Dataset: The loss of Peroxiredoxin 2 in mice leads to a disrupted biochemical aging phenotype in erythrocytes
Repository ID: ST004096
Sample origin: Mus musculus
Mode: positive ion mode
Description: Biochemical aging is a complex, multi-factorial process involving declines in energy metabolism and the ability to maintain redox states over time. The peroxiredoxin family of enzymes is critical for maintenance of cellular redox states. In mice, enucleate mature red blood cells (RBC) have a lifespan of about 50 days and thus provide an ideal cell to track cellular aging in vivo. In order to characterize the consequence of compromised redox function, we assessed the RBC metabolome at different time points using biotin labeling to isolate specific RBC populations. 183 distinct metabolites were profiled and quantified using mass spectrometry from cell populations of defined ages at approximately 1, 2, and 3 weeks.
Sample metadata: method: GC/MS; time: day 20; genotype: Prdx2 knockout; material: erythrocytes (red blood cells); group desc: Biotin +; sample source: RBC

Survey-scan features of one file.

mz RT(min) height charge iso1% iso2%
59.2 7.04 9.3e4 - - -
58.3 7.04 8.7e4 - - -
299.1 7.05 6.5e4 - - -
149.1 7.06 9.0e4 - - -
66.1 7.06 7.8e4 - - -
191.1 7.07 7.4e4 - - -
205.6 7.07 8.5e4 - - -
82.2 7.09 8.3e4 - - -
69.1 7.10 1.7e5 - - -
54.1 7.10 7.5e4 - - -
98.1 7.10 6.5e4 - - -
77.0 7.10 3.0e5 - - -
56.1 7.10 2.0e5 - - -
296.3 7.10 1.2e5 - - -
68.1 7.10 8.6e4 - - -
111.1 7.11 1.3e5 - - -
95.5 7.11 8.7e4 - - -
116.1 7.11 8.1e4 - - -
117.1 7.11 2.5e5 - - -
220.2 7.11 1.1e5 - - -
57.0 7.11 1.1e5 - - -
101.0 7.11 9.6e4 - - -
100.2 7.11 7.7e4 - - -
217.2 7.11 6.5e4 - - -
218.4 7.11 3.0e5 - - -
291.3 7.11 1.3e5 - - -
146.5 7.11 1.2e5 - - -
58.2 7.11 1.0e5 - - -
71.7 7.11 1.0e5 - - -
202.2 7.11 9.7e4 - - -
292.2 7.11 8.8e4 1 29 -
131.2 7.11 8.4e4 - - -
59.1 7.11 8.0e4 - - -
133.1 7.11 7.8e4 1 11 -
118.1 7.11 7.2e4 - - -
130.0 7.11 6.8e4 - - -
221.1 7.12 1.5e5 1 15 -
148.1 7.12 9.6e4 - - -
192.2 7.12 6.5e4 - - -
209.1 7.18 8.6e4 - - -
311.2 7.18 1.1e5 - - -
281.1 7.18 1.1e5 - - -
59.1 7.19 8.8e4 - - -
85.8 7.20 1.2e5 - - -
86.2 7.20 2.0e5 - - -
206.2 7.22 6.4e4 - - -
267.2 7.24 9.7e4 - - -
282.2 7.25 2.0e5 1 22 -
56.1 7.25 8.6e4 - - -
213.2 7.25 7.4e4 1 13 -
299.3 7.25 8.5e4 - - -
96.1 7.25 8.3e4 - - -
112.1 7.26 1.4e5 - - -
191.1 7.27 8.3e4 - - -
93.1 7.27 7.7e4 - - -
207.9 7.28 8.2e4 - - -
76.1 7.28 8.1e4 - - -
66.1 7.28 6.6e4 - - -
58.2 7.28 1.2e5 - - -
192.2 7.28 6.6e4 - - -
373.1 7.30 2.4e5 1 28 13
86.2 7.30 6.4e4 - - -
133.2 7.30 7.7e4 - - -
146.4 7.30 7.4e4 - - -
270.2 7.32 1.1e5 - - -
114.0 7.32 9.8e4 - - -
59.1 7.33 6.5e4 - - -
191.1 7.33 8.9e4 - - -
76.1 7.34 7.1e4 - - -
204.5 7.35 6.4e4 - - -
206.3 7.35 7.0e4 - - -
221.2 7.35 7.0e4 - - -
72.2 7.36 1.1e5 - - -
86.2 7.36 1.4e5 - - -
244.3 7.39 1.1e5 - - -
243.2 7.39 7.6e4 - - -
133.1 7.39 7.3e4 - - -
74.1 7.40 1.1e5 - - -
56.1 7.41 1.0e5 - - -
96.2 7.41 7.1e4 - - -
82.1 7.41 6.4e4 - - -
124.1 7.42 7.8e4 - - -
70.2 7.42 6.5e4 - - -
149.3 7.42 6.4e4 - - -
206.2 7.43 8.7e4 - - -
148.1 7.43 1.3e5 - - -
95.9 7.45 6.4e4 - - -
267.0 7.45 8.6e4 - - -
86.1 7.45 6.9e4 - - -
205.6 7.45 6.7e4 - - -
206.5 7.48 1.2e5 - - -
241.0 7.50 8.7e4 - - -
71.9 7.50 7.7e4 - - -
208.0 7.51 1.2e5 - - -
146.6 7.52 1.7e5 - - -
132.8 7.53 7.6e4 - - -
209.0 7.54 7.3e4 - - -
149.1 7.58 6.4e4 - - -
146.4 7.59 1.2e5 - - -
145.5 7.59 7.7e4 - - -
206.5 7.60 1.3e5 - - -
191.0 7.60 9.4e4 - - -
72.6 7.60 8.8e4 - - -
76.5 7.61 6.5e4 - - -
86.1 7.62 9.0e4 - - -
96.1 7.64 6.8e4 - - -
146.1 7.67 1.6e5 - - -
133.1 7.67 9.0e4 - - -
103.1 7.67 7.0e4 - - -
188.2 7.67 7.0e4 - - -
230.1 7.67 1.7e5 - - -
221.3 7.67 9.7e4 - - -
173.9 7.67 7.9e4 - - -
229.3 7.68 7.3e4 - - -
76.1 7.69 8.4e4 - - -
96.2 7.69 7.8e4 - - -
163.1 7.69 2.0e5 1 5 7
209.2 7.70 9.7e4 - - -
221.2 7.70 1.0e5 - - -
133.3 7.70 8.4e4 - - -
191.1 7.70 8.2e4 - - -
72.5 7.71 1.5e5 - - -
69.9 7.74 9.4e4 - - -
58.1 7.75 1.5e5 - - -
213.3 7.75 1.2e5 - - -
123.8 7.75 8.3e4 - - -
86.1 7.75 7.2e4 - - -
415.1 7.76 3.1e5 1 39 -
280.2 7.76 3.0e5 - - -
341.1 7.76 2.6e5 1 36 20
283.1 7.76 2.2e5 - - -
503.0 7.76 1.9e5 1 35 21
221.1 7.76 1.9e5 - - -
383.1 7.76 9.8e4 - - -
222.1 7.76 8.7e4 - - -
193.0 7.76 8.5e4 1 24 -
265.2 7.76 8.1e4 - - -
285.0 7.76 7.1e4 - - -
133.1 7.76 1.4e5 - - -
399.0 7.76 1.2e5 - - -
206.5 7.76 1.1e5 - - -
416.9 7.76 1.1e5 - - -
284.2 7.76 9.5e4 - - -
400.2 7.76 8.9e4 - - -
325.2 7.76 8.4e4 - - -
117.0 7.76 7.7e4 - - -
59.1 7.76 7.6e4 - - -
401.0 7.76 7.4e4 1 40 -
145.3 7.76 7.4e4 - - -
68.6 7.77 9.9e4 - - -
96.0 7.77 7.2e4 - - -
205.5 7.77 6.8e4 - - -
146.5 7.81 1.7e5 - - -
66.0 7.81 7.9e4 - - -
151.2 7.82 1.6e5 - - -
84.2 7.82 7.7e4 - - -
55.1 7.83 1.5e5 - - -
284.6 7.83 1.1e5 - - -
106.0 7.83 9.7e4 - - -
69.1 7.83 9.0e4 - - -
120.1 7.83 7.5e4 - - -
205.7 7.83 6.5e4 - - -
65.1 7.83 2.9e5 - - -
93.0 7.83 2.9e5 1 8 -
168.2 7.83 2.7e5 1 16 -
78.1 7.83 2.5e5 - - -
104.2 7.83 2.3e5 - - -
221.2 7.83 1.8e5 - - -
89.1 7.83 1.8e5 - - -
189.3 7.83 1.3e5 - - -
484.3 7.83 1.1e5 1 28 21
51.2 7.83 1.1e5 - - -
56.1 7.83 1.1e5 - - -
117.1 7.83 1.1e5 - - -
119.1 7.83 9.8e4 - - -
115.2 7.83 9.0e4 - - -
131.1 7.83 8.0e4 - - -
68.6 7.83 7.8e4 - - -
279.0 7.83 7.6e4 - - -
251.1 7.83 7.6e4 - - -
63.1 7.83 7.3e4 - - -
96.1 7.83 6.8e4 - - -
95.6 7.83 6.6e4 - - -
53.2 7.83 6.6e4 - - -
265.1 7.84 2.7e5 - - -
369.2 7.84 2.3e5 1 33 -
267.1 7.84 1.9e5 - - -
308.1 7.84 1.9e5 1 20 -
79.1 7.84 1.7e5 - - -
249.1 7.84 1.4e5 1 27 -
103.1 7.84 1.4e5 - - -
353.2 7.84 1.2e5 1 22 -
145.9 7.84 1.2e5 - - -
266.1 7.84 9.2e4 - - -
279.6 7.84 9.0e4 - - -
58.2 7.84 7.1e4 - - -
70.2 7.84 6.9e4 - - -
222.1 7.84 6.8e4 - - -
252.2 7.84 6.5e4 - - -
189.0 7.84 6.4e4 - - -
